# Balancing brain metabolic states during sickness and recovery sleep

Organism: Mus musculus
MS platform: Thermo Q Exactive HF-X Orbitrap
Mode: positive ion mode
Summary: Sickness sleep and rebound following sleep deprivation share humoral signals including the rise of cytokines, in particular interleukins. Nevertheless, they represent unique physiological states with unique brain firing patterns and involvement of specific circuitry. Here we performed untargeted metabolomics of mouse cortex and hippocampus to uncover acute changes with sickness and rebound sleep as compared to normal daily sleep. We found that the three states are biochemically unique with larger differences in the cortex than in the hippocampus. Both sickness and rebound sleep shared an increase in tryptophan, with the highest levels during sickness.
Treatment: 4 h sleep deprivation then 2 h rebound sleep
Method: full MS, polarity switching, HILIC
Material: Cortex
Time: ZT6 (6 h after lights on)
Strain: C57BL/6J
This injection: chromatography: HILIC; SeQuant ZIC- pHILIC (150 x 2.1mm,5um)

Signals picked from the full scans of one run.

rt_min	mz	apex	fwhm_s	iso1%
2.98	193.1085	7.7e5	8	-
2.98	116.1070	7.6e5	9	-
2.98	215.1389	7.5e5	4	-
2.98	378.0709	7.4e5	20	-
2.98	97.0396	7.2e5	6	-
2.98	361.0442	6.2e5	20	-
2.98	245.1498	5.9e5	11	-
2.98	213.1134	5.8e5	15	-
2.98	227.1030	5.7e5	8	-
2.98	89.0597	5.5e5	9	-
2.98	128.0454	5.2e5	21	-
2.98	112.0756	4.7e5	7	-
2.98	122.0601	4.3e5	27	-
2.98	126.0549	3.9e5	12	-
2.98	81.0699	3.5e5	10	-
2.99	177.0869	5.9e6	4	-
2.99	159.0763	3.8e6	4	-
2.99	127.0501	3.5e6	6	-
2.99	134.0270	1.4e6	3	-
2.99	136.0618	1.3e6	7	-
2.99	183.0417	1.2e6	3	-
2.99	116.0706	1.1e6	10	-
2.99	172.0967	4.5e5	16	-
2.99	135.0804	2.6e5	16	-
3.01	194.0845	4.9e6	6	-
3.01	132.0655	1.2e6	9	-
3.01	264.2682	9.7e5	7	-
3.01	434.1952	6.2e5	8	-
3.01	274.0917	5.5e5	7	-
3.03	380.2555	2.3e6	8	23
3.03	152.1281	1.7e6	135	-
3.03	260.1853	5.8e5	4	-
3.03	191.0486	5.4e5	7	-
3.03	240.0712	4.6e5	13	-
3.03	382.2712	3.7e5	6	-
3.03	90.0549	3.2e5	15	-
3.03	293.1226	3.1e5	6	-
3.03	87.0441	2.8e5	12	-
3.03	97.0648	2.7e5	98	-
3.05	125.0709	4.4e6	25	-
3.05	196.1180	2.1e6	7	-
3.05	657.2342	9.3e5	12	25
3.05	250.0932	7.6e5	7	-
3.05	202.2062	7.2e5	10	-
3.05	213.0947	3.7e5	83	-
3.05	715.4713	3.1e5	30	-
3.05	919.4914	2.7e5	15	157
3.05	637.3049	2.7e5	21	-
3.05	206.1752	2.6e5	13	-
3.07	194.0845	5.1e6	15	-
3.07	85.0760	1.3e6	4	-
3.07	423.1823	7.4e5	29	-
3.07	212.0889	4.5e5	9	-
3.07	103.0866	4.0e5	3	-
3.07	246.1142	2.4e5	18	-
3.09	214.0990	5.5e5	88	-
3.09	663.4529	4.0e5	111	-
3.11	315.1581	3.5e5	52	-
3.13	221.1211	3.2e6	19	-
3.13	184.0968	6.9e5	18	-
3.13	220.1115	2.5e5	16	-
3.14	102.0550	3.4e5	15	-
3.16	202.1075	1.4e6	18	8
3.16	85.0760	7.6e5	4	-
3.16	126.0219	5.2e5	13	-
3.16	212.1196	3.9e5	17	-
3.16	328.2559	2.4e5	110	-
3.18	73.0760	8.7e5	7	-
3.18	242.0996	3.8e5	17	-
3.18	222.1217	3.2e5	18	-
3.20	135.1015	3.1e6	46	-
3.20	168.0325	6.4e5	16	-
3.20	171.1491	3.4e5	72	-
3.22	212.1010	4.7e5	79	-
3.29	212.0892	5.5e5	29	-
3.31	337.1489	3.1e6	10	14
3.31	355.1594	2.5e6	11	13
3.31	219.0862	1.0e6	11	-
3.31	372.1860	5.9e5	10	16
3.31	363.1454	2.5e5	10	-
3.33	194.0845	4.6e6	7	-
3.33	85.0760	2.1e6	4	-
3.33	246.1698	1.1e6	15	13
3.33	103.0866	6.2e5	6	-
3.33	212.1215	2.8e5	9	-
3.37	212.0699	4.0e5	17	-
3.39	113.0345	1.1e6	10	-
3.39	212.0899	5.2e5	34	-
3.43	85.0760	2.1e6	4	-
3.43	171.0764	4.5e5	35	-
3.43	572.4879	2.8e5	99	-
3.43	320.2428	2.5e5	18	-
3.44	194.0846	4.7e6	27	-
3.44	239.1389	4.4e6	89	-
3.44	125.0709	3.8e6	32	-
3.44	150.1125	5.6e5	18	-
3.44	126.1026	4.9e5	10	-
3.46	172.2059	1.3e6	13	12
3.50	144.0655	6.5e5	19	-
3.56	162.0761	8.9e5	24	-
3.58	212.1193	3.6e5	8	-
3.58	120.0655	2.5e5	25	-
3.59	268.1038	4.2e6	6	-
3.59	85.0760	3.2e6	3	-
3.59	103.0866	6.8e5	6	-
3.59	97.0760	3.9e5	9	-
3.59	396.0816	3.4e5	15	-
3.61	112.0869	7.5e5	10	-
3.61	110.0713	5.7e5	4	-
3.61	379.0549	2.4e5	12	-
3.65	180.0325	2.4e5	11	-
3.67	253.1280	3.7e5	12	-
3.71	132.0655	7.4e5	16	-
3.71	189.1121	3.0e5	14	-
3.73	212.0895	4.5e5	19	-
3.74	171.1128	3.6e6	72	-
3.76	114.0550	6.1e5	21	-
3.78	141.0658	2.9e6	7	-
3.86	159.0764	3.4e5	17	-
3.88	194.0845	4.3e6	7	-
3.88	241.0582	4.5e5	11	-
3.89	232.1542	3.5e6	18	9
3.89	212.0893	4.5e5	21	-
3.91	489.3974	3.4e5	115	-
3.91	167.1066	2.7e5	327	-
3.97	139.0502	1.1e6	15	-
3.97	95.0603	8.0e5	18	-
3.97	419.1307	4.0e5	11	-
3.99	104.0705	6.2e6	10	-
3.99	268.1223	3.7e5	18	-
3.99	168.0688	3.3e5	42	-
4.01	85.0760	2.8e6	5	-
4.01	268.1147	1.3e6	18	25
4.01	268.0900	7.9e5	12	-
4.01	103.0865	4.9e5	8	-
4.01	212.1206	4.2e5	52	-
4.01	151.1117	4.1e5	280	-
4.01	136.0656	4.0e5	7	-
4.01	67.2755	3.8e5	7	-
4.01	268.0789	3.4e5	16	-
4.01	76.0393	3.2e5	5	-
4.01	136.0868	2.8e5	15	-
4.01	383.2171	2.7e5	104	-
4.01	538.1615	2.6e5	79	-
4.03	268.0693	2.3e6	10	10
4.03	212.0702	4.0e5	36	-
4.05	67.0247	3.8e6	15	-
4.05	268.1123	3.2e6	18	10
4.05	268.1367	1.2e6	11	21
4.05	136.0576	3.5e5	6	-
4.05	647.4581	3.4e5	191	-
4.06	269.1015	6.1e6	17	7
4.06	119.0352	8.4e5	17	-
4.06	149.1172	3.9e5	280	-
4.06	269.3846	3.6e5	12	-
4.08	479.1914	6.1e6	16	15
4.08	194.0845	5.3e6	8	-
4.08	137.0651	4.6e6	10	-
4.08	125.0709	4.1e6	17	-
4.08	67.0252	4.0e6	16	-
4.08	114.0662	3.5e6	10	-
4.08	390.0877	1.3e6	21	-
4.08	137.0588	1.2e6	18	-
4.08	294.1002	1.2e6	15	11
4.08	461.1806	5.5e5	16	-
4.08	272.0962	4.0e5	12	-
4.08	389.0915	3.7e5	18	-
4.08	67.2761	3.5e5	11	-
4.08	293.1038	3.1e5	17	-
4.08	215.0941	2.7e5	49	-
4.08	543.1858	2.7e5	9	-
4.10	67.2756	4.4e5	16	-
4.10	266.8322	3.5e5	14	-
4.10	304.2479	3.5e5	273	-
4.10	371.0810	2.9e5	20	-
4.12	268.1414	1.6e6	10	13
4.12	372.0774	1.1e6	20	-
4.12	136.0493	6.2e5	17	-
4.12	320.2428	3.6e5	15	-
4.12	268.0842	3.3e5	20	-
4.12	268.1261	3.1e5	16	-
4.14	194.0845	5.2e6	9	-
4.14	268.1330	3.5e5	14	-
4.14	136.0652	3.3e5	16	-
4.16	118.0862	3.8e6	33	-
4.16	172.2059	1.4e6	14	12
4.18	136.0748	4.8e5	18	-
4.21	85.0760	3.2e6	5	-
4.21	152.1281	1.7e6	26	-
4.21	74.0600	1.0e6	118	-
4.21	87.0917	4.5e5	8	-
4.21	76.0393	4.4e5	7	-
4.23	103.0866	1.1e6	9	-
4.23	289.2483	4.6e5	10	-
4.23	136.0755	3.3e5	17	-
4.25	101.0597	1.1e6	12	-
4.25	118.0498	2.7e5	17	-
4.27	125.0709	5.4e6	25	-
4.27	101.0710	5.0e6	5	-
4.27	113.0710	4.6e6	5	-
